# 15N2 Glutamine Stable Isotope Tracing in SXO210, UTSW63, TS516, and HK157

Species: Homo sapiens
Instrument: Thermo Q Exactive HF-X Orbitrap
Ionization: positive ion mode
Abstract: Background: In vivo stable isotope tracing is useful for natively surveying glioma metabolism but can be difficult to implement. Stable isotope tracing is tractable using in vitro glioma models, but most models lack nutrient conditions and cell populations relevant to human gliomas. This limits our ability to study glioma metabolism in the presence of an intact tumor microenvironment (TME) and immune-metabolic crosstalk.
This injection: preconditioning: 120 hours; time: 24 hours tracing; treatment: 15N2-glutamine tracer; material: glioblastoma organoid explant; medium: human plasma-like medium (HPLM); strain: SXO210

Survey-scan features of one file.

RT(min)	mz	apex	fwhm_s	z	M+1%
4.58	225.201	1.8e5	12	-	-
4.58	275.109	1.6e5	10	-	-
4.58	417.135	9.8e4	7	-	-
4.58	204.995	3.9e4	13	-	-
4.60	253.128	5.2e5	8	-	-
4.60	270.154	5.2e5	9	-	-
4.60	172.133	1.5e5	14	-	-
4.60	318.191	5.3e4	7	-	-
4.60	338.883	4.2e4	15	-	-
4.60	211.169	4.1e4	8	-	-
4.60	202.144	3.8e4	15	-	-
4.62	114.091	6.4e5	5	-	-
4.62	186.123	6.2e5	36	-	-
4.62	114.055	9.9e4	13	-	-
4.62	290.195	9.4e4	8	-	-
4.62	236.124	7.7e4	20	-	-
4.62	182.190	6.0e4	21	-	-
4.62	144.065	4.8e4	19	-	-
4.62	142.086	4.0e4	14	-	-
4.64	188.128	3.9e5	10	-	-
4.64	125.096	7.9e4	12	-	-
4.64	74.071	6.1e4	22	-	-
4.64	179.117	4.6e4	9	-	-
4.64	505.221	4.4e4	7	-	-
4.66	180.101	3.2e5	8	-	-
4.66	225.199	2.3e5	22	-	-
4.66	85.028	1.8e5	8	-	-
4.66	118.065	9.2e4	24	-	-
4.66	297.159	8.0e4	19	-	-
4.66	113.090	6.9e4	37	-	-
4.66	226.084	5.7e4	13	-	-
4.66	153.091	5.4e4	13	-	-
4.66	97.065	4.9e4	8	-	-
4.66	178.035	4.9e4	17	-	-
4.66	77.847	4.7e4	19	-	-
4.66	135.080	4.2e4	6	-	-
4.68	170.117	7.0e5	10	1	8
4.68	234.133	1.3e5	10	-	-
4.68	100.076	1.3e5	14	-	-
4.68	219.141	1.2e5	9	-	-
4.68	210.133	1.2e5	21	-	-
4.68	241.203	1.1e5	6	-	-
4.68	112.050	8.3e4	14	-	-
4.68	627.533	5.8e4	15	-	-
4.68	271.166	5.6e4	26	-	-
4.68	506.204	5.1e4	6	-	-
4.70	142.122	2.2e5	10	-	-
4.70	301.186	1.6e5	8	-	-
4.70	124.112	1.6e5	9	-	-
4.70	144.102	9.8e4	20	-	-
4.70	234.150	9.2e4	7	-	-
4.70	430.379	6.4e4	23	-	-
4.70	284.331	5.2e4	14	-	-
4.70	217.014	5.2e4	10	-	-
4.70	732.608	5.2e4	15	-	-
4.70	210.073	4.4e4	12	-	-
4.70	128.082	3.7e4	16	-	-
4.72	235.121	1.3e6	19	2	25
4.72	136.048	3.9e5	8	-	-
4.72	325.153	3.7e5	10	1	11
4.72	210.110	2.8e5	9	-	-
4.72	227.625	2.5e5	5	-	-
4.72	152.022	2.0e5	8	-	-
4.72	145.133	1.3e5	9	-	-
4.72	112.896	8.4e4	8	-	-
4.72	184.206	6.6e4	16	-	-
4.72	110.060	6.3e4	16	-	-
4.72	212.153	5.8e4	32	-	-
4.72	214.099	5.7e4	12	-	-
4.72	429.375	5.7e4	12	-	-
4.72	360.201	5.1e4	12	-	-
4.72	352.305	4.5e4	10	-	-
4.72	122.096	4.4e4	16	-	-
4.72	235.913	4.2e4	10	-	-
4.72	400.243	3.8e4	8	-	-
4.72	73.028	3.5e4	12	-	-
4.74	250.145	3.4e5	10	-	-
4.74	188.091	3.2e5	12	-	-
4.74	114.070	2.8e5	7	-	-
4.74	114.061	1.8e5	8	-	-
4.74	212.101	1.2e5	27	-	-
4.74	194.119	1.1e5	9	-	-
4.74	203.183	7.3e4	13	-	-
4.74	615.260	7.1e4	30	-	-
4.74	750.542	6.9e4	20	-	-
4.74	326.279	5.7e4	15	-	-
4.74	768.552	5.6e4	15	-	-
4.74	236.072	5.1e4	17	-	-
4.74	127.073	4.3e4	9	-	-
4.74	200.164	4.0e4	15	-	-
4.76	171.149	1.4e6	10	-	-
4.76	104.071	8.2e5	16	1	5
4.76	114.073	2.6e5	8	-	-
4.76	93.045	2.6e5	10	-	-
4.76	225.200	1.9e5	10	-	-
4.76	312.128	8.4e4	6	-	-
4.76	415.210	5.7e4	12	-	-
4.76	421.175	5.4e4	20	-	-
4.76	445.164	4.7e4	19	-	-
4.76	162.112	4.3e4	16	-	-
4.78	625.318	1.9e5	10	1	26
4.78	310.147	1.6e5	6	-	-
4.78	314.087	1.4e5	7	-	-
4.78	414.120	1.0e5	5	-	-
4.78	309.151	1.0e5	5	-	-
4.78	210.114	8.3e4	8	-	-
4.78	111.092	7.0e4	20	-	-
4.78	235.080	7.0e4	14	-	-
4.78	789.618	6.8e4	13	-	-
4.78	132.065	5.1e4	7	-	-
4.78	787.602	3.9e4	13	-	-
4.78	232.132	3.8e4	10	-	-
4.78	157.133	3.6e4	10	-	-
4.78	209.102	3.5e4	7	-	-
4.79	641.291	1.3e5	9	-	-
4.79	313.175	6.2e4	13	-	-
4.79	212.152	6.0e4	32	-	-
4.79	283.174	5.9e4	13	-	-
4.79	250.177	5.7e4	12	-	-
4.79	231.043	4.9e4	6	-	-
4.79	405.198	4.7e4	16	-	-
4.79	186.112	4.7e4	15	-	-
4.79	224.128	4.5e4	19	-	-
4.79	145.985	3.8e4	9	-	-
4.79	98.071	3.6e4	20	-	-
4.79	154.086	3.4e4	12	-	-
4.81	140.053	1.6e5	12	-	-
4.81	620.363	1.4e5	20	-	-
4.81	233.915	8.2e4	21	-	-
4.81	249.149	7.6e4	9	-	-
4.81	194.084	7.2e4	32	-	-
4.81	422.183	5.8e4	6	-	-
4.81	138.066	5.5e4	14	-	-
4.81	167.081	5.2e4	21	-	-
4.81	118.083	4.7e4	8	-	-
4.83	118.065	7.4e4	5	-	-
4.83	783.571	4.8e4	10	-	-
4.83	97.065	4.8e4	12	-	-
4.83	528.178	4.7e4	12	-	-
4.85	76.039	9.4e4	34	-	-
4.85	813.683	5.7e4	9	-	-
4.85	189.113	4.4e4	12	-	-
4.85	139.112	3.6e4	9	-	-
4.87	237.196	5.4e4	8	-	-
4.87	115.095	4.4e4	12	-	-
4.87	225.042	4.0e4	14	-	-
4.87	94.065	4.0e4	15	-	-
4.87	353.115	3.8e4	9	-	-
4.89	272.150	4.8e4	16	-	-
4.89	102.055	4.8e4	6	-	-
4.89	391.284	4.5e4	10	-	-
4.91	252.048	7.5e4	7	-	-
4.93	289.040	5.9e4	9	-	-
4.93	556.441	3.5e4	8	-	-
4.95	102.066	1.1e5	8	-	-
4.95	386.154	3.9e4	9	-	-
4.97	284.609	9.0e4	15	-	-
4.97	590.425	6.1e4	21	-	-
4.97	70.065	5.5e4	16	-	-
4.97	426.342	5.3e4	13	-	-
4.99	189.123	8.3e4	10	-	-
4.99	126.128	6.8e4	10	-	-
4.99	338.883	6.8e4	6	-	-
4.99	84.081	5.9e4	9	-	-
4.99	157.097	4.0e4	12	-	-
5.01	146.117	3.0e5	10	-	-
5.03	130.163	3.6e5	16	-	-
5.03	373.097	7.6e4	9	-	-
5.03	160.097	6.5e4	5	-	-
5.05	146.027	3.0e5	8	-	-
5.05	130.170	1.1e5	5	-	-
5.05	109.076	8.6e4	5	-	-
5.07	225.200	4.7e5	6	-	-
5.07	74.097	2.8e5	5	-	-
5.07	159.024	2.2e5	16	-	-
5.07	213.108	1.8e5	16	-	-
5.07	130.164	1.5e5	7	-	-
5.08	110.035	4.1e5	11	-	-
5.08	178.072	2.8e5	11	-	-
5.08	130.132	2.8e5	7	-	-
5.08	130.156	2.5e5	11	-	-
5.08	369.121	1.8e5	14	-	-
5.08	94.040	1.3e5	11	-	-
5.10	181.009	1.1e6	10	-	-
5.10	119.035	3.1e5	10	-	-
5.10	212.957	3.0e5	7	-	-
5.10	218.965	2.5e5	14	-	-
5.10	187.126	2.5e5	17	-	-
5.10	154.072	2.4e5	9	-	-
5.10	262.110	1.6e5	18	-	-
5.10	300.468	1.5e5	17	-	-
5.10	296.063	1.4e5	8	-	-
5.12	311.039	1.3e6	9	1	22
5.12	196.983	1.2e6	9	-	-
5.12	136.625	2.9e5	6	-	-
5.12	447.116	2.7e5	9	-	-
5.12	137.469	2.5e5	6	-	-
5.12	240.109	2.2e5	10	-	-
5.12	202.991	2.2e5	14	-	-
5.12	117.102	2.0e5	8	-	-
